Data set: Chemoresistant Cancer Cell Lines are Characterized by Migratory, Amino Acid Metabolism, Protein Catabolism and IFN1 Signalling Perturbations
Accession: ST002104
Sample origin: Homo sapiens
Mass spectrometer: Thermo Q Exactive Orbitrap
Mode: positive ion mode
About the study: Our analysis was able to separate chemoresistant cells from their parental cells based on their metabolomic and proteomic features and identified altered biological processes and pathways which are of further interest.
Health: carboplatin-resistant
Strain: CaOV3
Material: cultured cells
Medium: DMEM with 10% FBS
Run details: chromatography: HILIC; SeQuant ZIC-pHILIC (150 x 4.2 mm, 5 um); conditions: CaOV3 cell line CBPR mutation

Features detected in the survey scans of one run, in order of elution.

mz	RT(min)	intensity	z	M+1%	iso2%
685.2813	21.74	1.3e6	-	-	-
147.0678	21.74	1.1e6	-	-	-
129.1024	21.76	4.3e6	-	-	-
147.1005	21.76	2.8e6	-	-	-
709.9345	21.76	1.7e6	-	-	-
710.0777	21.76	1.4e6	-	-	-
147.1623	21.76	9.9e5	-	-	-
147.1319	21.77	1.2e6	-	-	-
147.1590	21.77	1.2e6	-	-	-
344.1459	21.79	1.5e6	-	-	-
315.2005	21.80	1.7e6	-	-	-
148.1100	21.82	3.6e6	-	-	-
155.1271	21.82	2.9e6	-	-	-
226.0864	21.82	1.4e6	-	-	-
621.4431	21.82	1.3e6	-	-	-
828.2543	21.82	1.1e6	-	-	-
710.2207	21.83	1.0e6	-	-	-
147.1337	21.85	2.1e6	-	-	-
147.0968	21.85	1.6e6	-	-	-
97.9915	22.16	1.3e6	-	-	-
97.9915	22.30	1.4e6	-	-	-
175.1443	22.87	2.7e6	-	-	-
175.0985	22.87	1.7e6	-	-	-
197.1010	22.95	2.2e6	-	-	-
254.0923	22.95	8.8e5	-	-	-
116.0708	22.97	1.8e6	-	-	-
130.0975	22.97	1.8e6	-	-	-
349.2305	22.98	3.0e6	1	16	-
176.1159	23.01	4.7e6	-	-	-
386.2066	23.04	4.7e6	-	-	-
175.1349	23.04	3.3e6	-	-	-
175.1471	23.04	2.6e6	-	-	-
175.0854	23.04	1.2e6	-	-	-
175.1801	23.04	1.2e6	-	-	-
175.1067	23.06	2.8e6	-	-	-
158.0926	23.06	2.8e6	-	-	-
175.0882	23.06	1.0e6	-	-	-
97.9915	23.07	1.6e6	-	-	-
709.9344	23.07	9.6e5	-	-	-
97.9915	23.15	1.4e6	-	-	-
621.4434	23.15	8.7e5	-	-	-
175.0900	23.23	9.2e5	-	-	-
710.0777	23.48	8.9e5	-	-	-
212.0875	23.65	1.4e6	-	-	-
97.9915	24.00	1.3e6	-	-	-
97.9915	24.32	1.3e6	-	-	-
97.9915	24.51	1.4e6	-	-	-
97.9915	24.57	1.4e6	-	-	-
212.0874	24.76	2.0e6	-	-	-
97.9915	24.86	1.3e6	-	-	-
97.9915	24.95	1.2e6	-	-	-
97.9915	25.08	1.3e6	-	-	-
97.9915	25.20	1.4e6	-	-	-
212.0873	25.30	1.8e6	-	-	-
212.0873	25.46	1.9e6	-	-	-
97.9915	25.60	1.4e6	-	-	-
178.0863	25.84	1.2e6	-	-	-
97.9915	25.90	1.5e6	-	-	-
123.9550	26.11	1.2e6	-	-	-
121.9581	26.12	2.0e6	-	-	-
220.1907	26.30	1.9e6	-	-	-
97.9915	26.35	1.6e6	-	-	-
185.1538	26.44	1.2e6	-	-	-
343.1447	26.79	2.8e6	2	33	-
350.1522	26.79	9.6e5	2	31	-
97.9916	26.89	1.9e6	-	-	-
203.1643	26.90	1.0e6	-	-	-
234.0771	26.97	2.2e6	1	8	-
171.1130	27.00	2.4e6	1	10	-
161.0964	27.00	8.7e5	-	-	-
312.2170	27.00	8.6e5	1	18	-
413.7782	27.01	5.4e6	1	10	69
411.7801	27.01	3.3e6	1	8	-
219.8992	27.01	2.3e6	-	-	-
221.8975	27.01	2.3e6	-	-	-
192.8877	27.01	1.8e6	-	-	-
189.8812	27.01	1.7e6	-	-	-
209.9149	27.01	1.5e6	-	-	-
211.9132	27.01	1.5e6	-	-	-
156.0769	27.01	1.2e6	-	-	-
417.7748	27.01	1.2e6	-	-	-
269.9763	27.01	1.2e6	-	-	-
300.8459	27.01	1.1e6	-	-	-
298.8475	27.01	1.1e6	-	-	-
325.8488	27.01	1.0e6	-	-	-
328.8419	27.01	8.9e5	-	-	-
165.0549	27.01	8.8e5	-	-	-
210.8990	27.03	2.9e6	-	-	-
212.8971	27.03	2.4e6	-	-	-
187.8829	27.03	1.9e6	-	-	-
194.8859	27.03	1.6e6	-	-	-
212.0787	27.04	9.3e5	-	-	-
310.8300	27.06	1.3e6	-	-	-
313.9833	27.07	3.0e6	-	-	-
349.2647	27.07	3.0e6	1	13	-
176.9617	27.07	1.7e6	-	-	-
194.1178	27.07	1.1e6	-	-	-
391.9601	27.07	1.0e6	1	25	-
308.8320	27.07	9.4e5	-	-	-
841.7818	27.11	1.0e6	-	-	-
918.1274	27.15	9.7e5	-	-	-
158.1540	27.17	2.6e6	-	-	-
349.7663	27.17	1.3e6	-	-	-
369.0049	27.17	9.9e5	-	-	-
279.1592	27.18	4.8e6	1	20	-
329.0054	27.18	1.7e6	-	-	-
163.0755	27.18	1.6e6	-	-	-
119.0398	27.18	1.2e6	-	-	-
304.2482	27.18	1.0e6	-	-	-
199.1695	27.18	9.2e5	-	-	-
149.0234	27.20	2.3e6	-	-	-
316.2845	27.20	2.0e6	-	-	-
260.2220	27.20	1.6e6	-	-	-
327.0081	27.20	1.5e6	-	-	-
497.3379	27.20	1.4e6	-	-	-
343.1536	27.20	8.8e5	-	-	-
360.1806	27.21	1.2e6	-	-	-
294.2066	27.21	9.4e5	-	-	-
340.3025	27.23	1.6e6	-	-	-
453.3953	27.23	1.5e6	-	-	-
453.2579	27.23	1.2e6	-	-	-
340.2041	27.23	1.0e6	-	-	-
593.6424	27.23	8.9e5	-	-	-
502.7114	27.26	2.1e6	-	-	-
500.7135	27.27	9.8e5	-	-	-
453.4103	27.29	2.8e6	-	-	-
232.1907	27.30	2.6e6	-	-	-
192.1385	27.30	9.6e5	-	-	-
353.2070	27.32	1.0e6	-	-	-
401.2472	27.33	1.1e6	-	-	-
222.1853	27.35	1.9e6	-	-	-
143.0397	27.35	1.7e6	-	-	-
100.1125	27.36	1.6e6	-	-	-
114.0915	27.36	1.2e6	-	-	-
239.1278	27.38	2.8e6	-	-	-
435.3324	27.38	1.3e6	-	-	-
138.0914	27.38	9.4e5	-	-	-
272.2332	27.39	3.4e6	-	-	-
227.1523	27.39	1.7e6	-	-	-
266.2327	27.39	1.0e6	-	-	-
683.5198	27.39	9.1e5	-	-	-
400.2443	27.41	4.5e6	-	-	-
383.2173	27.41	3.8e6	1	26	-
499.4050	27.41	1.6e6	-	-	-
215.1755	27.41	1.4e6	-	-	-
278.2118	27.41	1.4e6	-	-	-
249.2060	27.41	1.3e6	-	-	-
222.1489	27.41	1.2e6	-	-	-
365.2069	27.41	1.1e6	-	-	-
393.3114	27.43	1.9e6	-	-	-
453.2392	27.43	1.6e6	-	-	-
229.1818	27.44	2.8e6	-	-	-
331.2019	27.44	1.0e6	-	-	-
498.4016	27.46	4.8e6	-	-	-
209.1648	27.46	2.3e6	-	-	-
401.2473	27.46	9.3e5	-	-	-
113.3347	27.47	2.0e6	-	-	-
679.6314	27.50	1.7e6	-	-	-
453.2777	27.53	3.6e6	-	-	-
905.6783	27.53	1.2e6	-	-	-
340.3025	27.55	1.4e6	-	-	-
462.8517	27.56	1.8e6	-	-	-
702.4959	27.58	4.6e6	1	33	-
724.5695	27.58	2.8e6	-	-	-
679.6043	27.58	1.4e6	-	-	-
470.3000	27.58	1.3e6	-	-	-
331.2542	27.61	1.6e6	-	-	-
682.5199	27.62	4.2e6	-	-	-
461.8572	27.64	1.9e6	-	-	-
227.6771	27.64	1.8e6	-	-	-
122.0965	27.64	1.1e6	-	-	-
464.8366	27.64	8.7e5	-	-	-
277.2297	27.65	1.1e6	-	-	-
462.3512	27.68	2.8e6	-	-	-
342.2653	27.68	9.4e5	-	-	-
341.7640	27.70	4.7e6	-	-	-
725.5718	27.70	1.3e6	-	-	-
351.7519	27.71	2.4e6	-	-	-
276.7279	27.73	2.0e6	-	-	-
351.2503	27.78	5.0e6	-	-	-
340.2169	27.78	1.9e6	-	-	-
464.3351	27.78	1.4e6	-	-	-
462.3548	27.79	1.1e6	-	-	-
112.0870	27.81	1.7e6	-	-	-
113.0711	27.88	1.2e6	-	-	-
373.2333	27.91	2.6e6	-	-	-
123.0553	27.91	1.2e6	-	-	-
502.7114	28.00	2.3e6	1	17	92
500.7132	28.00	1.1e6	-	-	-
506.7082	28.00	1.0e6	-	-	-
106.0864	28.00	1.0e6	-	-	-
257.1504	28.02	8.7e5	-	-	-
145.0047	28.05	1.5e6	-	-	-
171.1130	28.07	1.9e6	-	-	-
372.7512	28.10	1.0e6	-	-	-
156.0767	28.13	1.0e6	-	-	-
144.9339	28.13	9.3e5	-	-	-
95.0604	28.14	1.1e6	-	-	-
144.9600	28.20	3.7e6	-	-	-
414.7809	28.20	9.8e5	-	-	-
112.0870	28.22	3.5e6	-	-	-
118.0864	28.22	3.0e6	-	-	-
145.8692	28.23	1.1e6	-	-	-
136.0755	28.23	8.8e5	-	-	-
144.9665	28.26	2.6e6	-	-	-
144.1026	28.29	1.2e6	-	-	-
215.0354	28.34	3.2e6	-	-	-
145.0285	28.34	2.4e6	-	-	-
305.9662	28.36	9.8e5	-	-	-
233.9388	28.37	1.0e6	-	-	-
217.0334	28.40	1.5e6	-	-	-
233.9240	28.42	1.1e6	-	-	-
303.9678	28.42	1.1e6	-	-	-
147.0000	28.43	2.0e6	-	-	-
144.9600	28.45	5.0e6	-	-	-
146.9577	28.45	2.1e6	-	-	-
233.9337	28.45	8.7e5	-	-	-
234.0771	28.52	3.3e6	-	-	-
372.7517	28.58	1.1e6	-	-	-
419.0565	28.62	1.6e6	-	-	-
144.9667	28.63	5.5e6	-	-	-
146.9629	28.63	2.4e6	-	-	-
147.0032	28.66	3.3e6	-	-	-
144.9341	28.68	2.7e6	-	-	-
356.2793	28.69	8.6e5	-	-	-
144.9577	28.71	5.2e6	-	-	-
145.0266	28.71	3.8e6	-	-	-
145.0090	28.71	2.4e6	-	-	-
146.9570	28.72	2.8e6	-	-	-
146.9353	28.74	1.8e6	-	-	-
322.8672	28.77	1.0e6	-	-	-
145.0150	28.77	1.0e6	-	-	-
187.9989	28.77	9.0e5	-	-	-
224.9144	28.78	3.6e6	-	-	-
147.0287	28.80	1.9e6	-	-	-
153.8592	28.80	1.1e6	-	-	-
351.2503	28.80	1.0e6	-	-	-
498.4018	28.80	9.6e5	-	-	-
145.0296	28.81	4.2e6	-	-	-
332.1219	28.81	3.4e6	-	-	-
235.9518	28.81	8.9e5	-	-	-
331.1271	28.83	1.3e6	-	-	-
146.9574	28.84	4.8e6	-	-	-
147.0049	28.84	2.6e6	-	-	-
144.1033	28.84	1.4e6	-	-	-
145.8686	28.84	1.3e6	-	-	-
233.8697	28.84	1.2e6	-	-	-
272.2334	28.84	1.0e6	-	-	-
697.5409	28.84	1.0e6	-	-	-
268.9047	28.86	8.9e5	-	-	-
270.9024	28.86	8.8e5	-	-	-
289.0970	28.87	2.7e6	-	-	-
226.9128	28.89	2.9e6	-	-	-
210.8988	28.89	2.2e6	-	-	-
291.0954	28.89	1.4e6	-	-	-
331.8133	28.93	2.7e6	-	-	-
315.8455	28.93	2.2e6	-	-	-
144.9498	28.93	1.0e6	-	-	-
106.9570	28.95	1.2e6	-	-	-
242.8805	28.98	5.5e6	-	-	-
144.9335	28.98	3.2e6	-	-	-
146.9321	28.98	1.8e6	-	-	-
515.2660	28.98	1.1e6	-	-	-
144.9363	29.01	4.3e6	-	-	-
146.9998	29.03	5.5e6	-	-	-
333.8110	29.03	3.9e6	-	-	-
146.9641	29.03	3.0e6	-	-	-
131.9616	29.03	2.5e6	-	-	-
144.9587	29.04	4.6e6	-	-	-
144.9557	29.06	2.8e6	-	-	-
313.8472	29.06	1.0e6	-	-	-
145.0156	29.06	9.8e5	-	-	-
123.0551	29.07	9.4e5	-	-	-
133.9596	29.10	1.1e6	-	-	-
147.0256	29.16	1.8e6	-	-	-
151.0323	29.16	1.1e6	-	-	-
147.9774	29.19	5.4e6	-	-	-
276.1957	29.19	9.6e5	-	-	-
146.9961	29.21	3.6e6	-	-	-
233.8757	29.21	9.3e5	-	-	-
146.9609	29.22	4.5e6	-	-	-
151.8615	29.22	1.3e6	-	-	-
147.0021	29.27	5.2e6	-	-	-
146.9561	29.27	2.3e6	-	-	-
233.9593	29.27	1.2e6	-	-	-
145.0150	29.28	1.5e6	-	-	-
421.0550	29.28	1.4e6	-	-	-
351.2505	29.28	1.2e6	-	-	-
144.9390	29.31	3.2e6	-	-	-
335.8092	29.31	2.6e6	-	-	-
212.8972	29.33	1.9e6	-	-	-
144.9663	29.34	5.2e6	-	-	-
146.9640	29.34	2.4e6	-	-	-
104.9589	29.36	1.9e6	-	-	-
246.8763	29.37	3.1e6	-	-	-
146.9613	29.39	2.9e6	-	-	-
129.9581	29.39	9.4e5	-	-	-
144.1031	29.41	1.5e6	-	-	-
145.8686	29.41	1.3e6	-	-	-
145.0078	29.42	2.3e6	-	-	-
342.7769	29.45	9.7e5	-	-	-
146.9642	29.50	1.9e6	-	-	-
106.9570	29.50	9.5e5	-	-	-
146.9582	29.51	3.2e6	-	-	-
144.9666	29.56	4.1e6	-	-	-
233.9391	29.60	1.3e6	-	-	-
513.6756	29.60	1.1e6	-	-	-
453.8449	29.60	9.8e5	-	-	-
424.7420	29.62	2.4e6	-	-	-
422.7440	29.66	1.9e6	-	-	-
233.9338	29.66	1.0e6	-	-	-
288.2533	29.68	9.0e5	-	-	-
144.9605	29.74	5.5e6	-	-	-
145.0071	29.74	2.5e6	-	-	-
146.9738	29.74	1.6e6	-	-	-
233.9240	29.79	1.1e6	-	-	-
145.0129	29.82	1.0e6	-	-	-
391.2839	29.82	8.8e5	-	-	-
145.0267	29.83	2.9e6	-	-	-
144.9632	29.94	3.9e6	-	-	-
146.9582	30.00	3.3e6	-	-	-
146.9353	30.01	1.2e6	-	-	-
272.2335	30.01	9.4e5	-	-	-
144.9663	30.03	3.3e6	-	-	-
146.9638	30.03	1.5e6	-	-	-
513.6755	30.06	9.5e5	-	-	-
147.0763	30.07	9.7e5	-	-	-
144.9665	30.10	3.7e6	-	-	-
147.0001	30.10	2.9e6	-	-	-
146.9641	30.10	1.7e6	-	-	-
235.9525	30.10	8.8e5	-	-	-
420.7462	30.12	1.2e6	-	-	-
233.9540	30.12	8.8e5	-	-	-
145.0058	30.18	3.4e6	-	-	-
144.9350	30.21	2.1e6	-	-	-
351.7520	30.23	1.3e6	-	-	-
146.9737	30.23	1.1e6	-	-	-
144.9599	30.30	4.9e6	-	-	-
146.9577	30.30	2.2e6	-	-	-
233.9392	30.32	1.1e6	-	-	-
144.9632	30.41	3.4e6	-	-	-
145.0305	30.41	2.0e6	-	-	-
146.9354	30.41	9.3e5	-	-	-
145.0029	30.51	4.0e6	-	-	-
147.0003	30.51	1.5e6	-	-	-
146.9923	30.53	2.7e6	-	-	-
146.9558	30.53	9.1e5	-	-	-
144.9665	30.56	2.4e6	-	-	-
145.0046	30.59	3.7e6	-	-	-
147.0032	30.59	1.7e6	-	-	-
144.9572	30.59	1.4e6	-	-	-
144.9631	30.62	3.8e6	-	-	-
146.9610	30.62	1.7e6	-	-	-
235.9377	30.62	9.2e5	-	-	-
144.9977	30.73	4.0e6	-	-	-
144.9598	30.73	2.3e6	-	-	-
146.9583	30.86	1.2e6	-	-	-
145.8692	30.88	8.9e5	-	-	-
421.0549	30.92	8.9e5	-	-	-
145.0284	31.00	1.8e6	-	-	-
233.9391	31.01	1.0e6	-	-	-
146.9990	31.03	1.5e6	-	-	-
146.9603	31.05	1.4e6	-	-	-
146.9642	31.08	1.2e6	-	-	-
145.0014	31.30	4.0e6	-	-	-
145.0316	31.30	1.0e6	-	-	-
513.6751	31.35	9.5e5	-	-	-
145.0052	31.42	1.4e6	-	-	-
146.9580	31.42	1.3e6	-	-	-
144.9594	31.47	2.7e6	-	-	-
146.9643	31.53	8.8e5	-	-	-
146.9582	31.58	9.6e5	-	-	-
144.9631	31.67	2.9e6	-	-	-
145.0047	31.67	2.3e6	-	-	-
146.9608	31.67	1.2e6	-	-	-
144.9601	31.74	2.1e6	-	-	-
144.9392	31.76	1.1e6	-	-	-
144.9666	31.79	2.5e6	-	-	-
